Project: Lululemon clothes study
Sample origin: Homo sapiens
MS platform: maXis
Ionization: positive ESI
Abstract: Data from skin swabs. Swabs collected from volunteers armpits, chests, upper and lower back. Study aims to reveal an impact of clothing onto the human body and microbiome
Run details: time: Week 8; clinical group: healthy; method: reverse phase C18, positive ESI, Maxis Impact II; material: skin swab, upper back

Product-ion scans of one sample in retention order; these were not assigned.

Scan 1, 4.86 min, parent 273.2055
abundant, over 50% | 117.057,273.205
less abundant, 15 to 50% | 254.252,177.123,99.085,211.061,214.191,251.004,255.253,102.055,193.122,239.204
low abundance, up to 15% | 77.050,165.052,267.073,217.048,237.178,265.072,236.244,227.123

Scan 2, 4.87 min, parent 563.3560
abundant, over 50% | 563.354
less abundant, 15 to 50% | 561.340,265.141,319.185,295.157,125.093,176.977,545.354,294.211,309.129,450.296,139.114,400.215,149.054,159.119,260.144,185.128,347.187,543.303,549.332,155.080,181.046,99.043,107.084,258.051,307.140,307.185,335.188

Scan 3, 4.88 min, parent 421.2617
abundant, over 50% | 421.259
less abundant, 15 to 50% | 419.234,419.207,229.142
low abundance, up to 15% | 176.107,358.718,401.242,275.123,358.186,311.230,372.432,240.194,405.234,230.141,207.096,247.210,227.129,305.077,345.210,120.955,153.086,179.111,383.166,404.192,216.108,139.055,189.128,221.066

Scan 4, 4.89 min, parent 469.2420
abundant, over 50% | 469.241
low abundance, up to 15% | 467.257,303.160,137.099,211.092,245.136,441.172,349.179,213.126,247.029,345.127,415.295,175.112,155.105,228.166,270.220,295.200,141.092,313.147,365.185,373.205,419.147,282.180,311.202,312.239,467.349,93.069,221.116

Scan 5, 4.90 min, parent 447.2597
abundant, over 50% | 245.136,429.251,125.099,227.129,259.154,203.130
less abundant, 15 to 50% | 387.211,213.115,431.253,171.166,111.082,201.104,183.101,384.211,429.198,411.232,208.069,241.139,293.140,100.083,269.163,297.128,305.178,427.267,233.080,246.150,127.112,153.095

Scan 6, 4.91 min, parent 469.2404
abundant, over 50% | 469.241
less abundant, 15 to 50% | 467.262,274.122,111.078
low abundance, up to 15% | 137.094,211.095,267.117,344.129,349.123,115.112,375.220,179.146,203.126,307.167,97.062,254.058,399.257,417.265,143.078,185.096,209.110,317.177,163.071,189.081,458.143,467.737,118.045,181.129

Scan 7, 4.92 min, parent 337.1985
abundant, over 50% | 317.119,243.184,278.120,335.212,183.118,335.178,141.070,313.048,319.199,181.086,319.234,179.106,301.097,316.175,249.127,307.167,171.015,223.149,279.230,281.144,291.182,176.070,221.089,276.002
less abundant, 15 to 50% | 167.143,247.138,321.244,326.721

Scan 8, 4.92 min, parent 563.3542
abundant, over 50% | 563.354,561.317
less abundant, 15 to 50% | 421.264,293.165,547.334,561.327,415.233,387.215,560.323,213.111,277.142,195.100,216.122,348.189,357.221,398.213,209.113,527.304,213.085,169.129,195.176,264.116,204.989,206.121,249.117,291.240,167.074,225.120

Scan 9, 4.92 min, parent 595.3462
abundant, over 50% | 595.346,593.331
less abundant, 15 to 50% | 339.218,575.345,431.740,399.227,351.213,257.108,95.086,163.072,318.178,461.245,207.104,297.158,337.188,417.151,592.329,400.259,469.733,203.103,246.165,395.234,294.177,355.128,355.192,485.325,535.277,550.333

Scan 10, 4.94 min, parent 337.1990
abundant, over 50% | 337.198
less abundant, 15 to 50% | 271.094,262.110,125.059,180.132,83.084,149.134,291.203,204.177,220.089,273.071,211.200,301.217,217.160,128.077,132.081,145.103,240.162,266.126,275.198,280.233,93.073,109.068,271.045,297.221,327.038,143.078,231.048

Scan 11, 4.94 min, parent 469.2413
abundant, over 50% | 469.240
less abundant, 15 to 50% | 467.261,240.122,275.139
low abundance, up to 15% | 289.154,223.140,158.081,306.184,239.130,290.225,155.147,333.205,111.103,286.169,417.281,434.243,165.133,189.123,217.157,235.195,83.084,243.134,309.149,339.232,381.269,125.061,177.118,467.129

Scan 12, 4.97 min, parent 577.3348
abundant, over 50% | 577.332
less abundant, 15 to 50% | 575.324,575.285,379.215,309.160,230.247,319.182,337.194,355.169,361.203,387.215,263.201,439.692,311.175,419.273,530.285,99.083,425.469,496.266,134.059,235.125,332.670,461.239,521.341,155.070,185.120,221.107,245.144

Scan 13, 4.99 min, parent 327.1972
abundant, over 50% | 327.199
less abundant, 15 to 50% | 109.100,309.247,174.993
low abundance, up to 15% | 294.273,245.117,159.124,144.071,151.069,307.150,167.105,293.203,154.092,123.085,139.116,291.200,309.197,113.093,203.126,211.136,266.137,275.197,308.187,155.070,213.120,231.126,308.247,171.106

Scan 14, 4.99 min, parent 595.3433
abundant, over 50% | 593.324
less abundant, 15 to 50% | 350.225,335.136,258.089,325.168,351.179,578.369,205.123,341.234,580.202,213.111,259.213,331.240,334.284,227.159,107.090,439.230,593.432,181.046,189.105,267.138,425.255,477.242,559.355,163.049,241.012,319.117,579.717

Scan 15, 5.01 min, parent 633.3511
abundant, over 50% | 633.358,349.194,401.233,189.122,613.363
less abundant, 15 to 50% | 415.232,631.338,217.139,275.145,339.130,327.204,335.176,501.247,567.232,277.191,107.086,175.077,276.260,339.181,368.195,243.032,445.229,446.256,554.292,559.358,631.439,127.076,167.104

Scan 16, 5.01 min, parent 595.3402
abundant, over 50% | 593.331,595.343,165.092,137.054,293.174
less abundant, 15 to 50% | 369.236,377.226,187.981,271.171,109.049,208.146,282.063,265.055,129.102,351.208,228.142,261.144,492.189,175.006,233.114,245.143,387.171,451.232,211.095,234.116,313.172,326.171,373.205

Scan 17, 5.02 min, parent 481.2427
abundant, over 50% | 481.241
less abundant, 15 to 50% | 479.268,107.086,139.048,391.269,125.094,265.109,253.144,265.139,439.233,449.231,215.093,461.285,353.845,361.241,298.214,324.142,229.157,322.162,478.283,147.086,227.125,463.229,273.114,306.149,313.168,345.737,323.135

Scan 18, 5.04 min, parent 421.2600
abundant, over 50% | 421.264
less abundant, 15 to 50% | 419.240,269.088,403.259,210.093,198.091,186.083,341.257,141.134,204.152,287.152,157.109,187.103,251.168,289.123,99.083,109.099,211.095,389.275,403.336,167.105,249.077,109.070,133.097,173.151,177.091,249.111,353.194

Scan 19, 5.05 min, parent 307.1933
abundant, over 50% | 307.193
less abundant, 15 to 50% | 287.203,258.108,188.071,284.721,85.065,305.186,277.137,97.105,131.085,208.177,224.123,264.171,130.911,164.149,237.077,83.086,111.119,227.066,231.053,243.103,191.090,253.226,269.215,291.236,110.104,189.111,217.071

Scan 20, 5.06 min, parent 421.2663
abundant, over 50% | 421.272
less abundant, 15 to 50% | 189.127,419.279,409.865,224.117,123.081,164.075,143.071,419.240,405.256,239.142,408.689,242.123,158.058,213.006,322.176,173.128,218.147,410.700,95.086,143.054,327.149,384.246,407.349,203.142,229.108,385.214,363.295

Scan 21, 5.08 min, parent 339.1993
abundant, over 50% | 339.198
less abundant, 15 to 50% | 337.235,337.198,277.216,247.207,323.194,133.097,321.215,115.073,129.093,173.133,305.242,289.143,321.173,119.088,245.191,248.200,152.116,183.136,292.114,203.182,193.155,155.105,185.101,167.076,217.146,232.992,135.110

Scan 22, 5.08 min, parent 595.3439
abundant, over 50% | 595.342
less abundant, 15 to 50% | 310.172,399.234
low abundance, up to 15% | 593.329,208.146,479.224,593.412,309.200,563.406,206.124,593.278,275.125,81.067,592.309,166.097,353.203,358.194,177.086,184.076,377.228,483.291,558.388,179.095,195.097,159.116,189.111,197.072,209.156

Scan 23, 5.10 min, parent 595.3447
abundant, over 50% | 595.345,593.326
less abundant, 15 to 50% | 593.390,245.141,193.125
low abundance, up to 15% | 351.213,379.211,407.245,293.177,125.061,138.099,495.246,269.169,347.183,258.115,190.101,265.208,339.216,367.208,448.214,467.220,483.226,209.155,267.176,353.231,499.132,592.280,101.059

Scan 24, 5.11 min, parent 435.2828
abundant, over 50% | 433.291,263.156,433.257,139.058,312.682,363.019,244.117,417.269,161.130,185.115,251.199,335.151,387.258,109.105,113.097,167.071,251.061
less abundant, 15 to 50% | 317.227,93.072,251.130,361.203,125.101,163.115,219.089,250.115,300.102,402.253,109.066

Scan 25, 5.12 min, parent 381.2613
abundant, over 50% | 381.262
less abundant, 15 to 50% | 379.250,379.210,351.187,178.047,97.105,111.080,207.102,219.066,307.209,363.222,97.066,171.080,188.110,302.127,344.254
low abundance, up to 15% | 115.052,219.136,346.241,233.132,251.117,262.129,349.677,362.249,299.078,335.224,366.236,101.059

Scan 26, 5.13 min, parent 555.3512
abundant, over 50% | 555.353,227.161
less abundant, 15 to 50% | 293.213,245.135,196.178,519.331,161.095,182.133,361.681,553.228,553.300,322.677,291.152,361.177,450.198,95.086,127.075,275.202,123.082,237.126,361.279,498.211,217.145,280.203,539.314,91.054,99.069,135.119

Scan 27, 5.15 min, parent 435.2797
abundant, over 50% | 435.278
less abundant, 15 to 50% | 433.260,139.049,389.236,429.076,83.052,417.270,234.112,347.131,111.040,433.229,353.247,433.292,134.073,210.122,321.134,350.125,355.245
low abundance, up to 15% | 279.071,323.060,357.207,111.118,127.116,184.081,227.129,231.102,418.284,267.125

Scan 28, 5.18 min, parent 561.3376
abundant, over 50% | 561.342,543.315
less abundant, 15 to 50% | 99.044,445.258,421.256,361.251,99.029,199.096,335.182,161.135,99.057,319.081,257.125,559.319,386.251,187.117,506.352,193.158,201.169,221.157,232.131,558.391,93.068,421.326,107.086,247.094,337.179,551.375

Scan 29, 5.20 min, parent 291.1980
abundant, over 50% | 245.154
less abundant, 15 to 50% | 291.200,163.034,125.106,163.120,113.063,98.073,99.049,153.125,246.161,260.192,163.143,236.134,251.139,279.174,171.098,272.743,135.117,175.099
low abundance, up to 15% | 129.061,187.101,254.261,153.162,217.166,247.164,227.027,112.119,169.121

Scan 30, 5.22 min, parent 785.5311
abundant, over 50% | 371.327,268.263
less abundant, 15 to 50% | 269.262,372.333,245.144,783.442
low abundance, up to 15% | 374.329,226.101,393.309,783.566,211.125,288.149,411.206,390.317,500.365,379.196,410.301,165.095,411.064,467.263,215.105,224.117,227.125,249.118,397.193,423.193,248.103,373.232
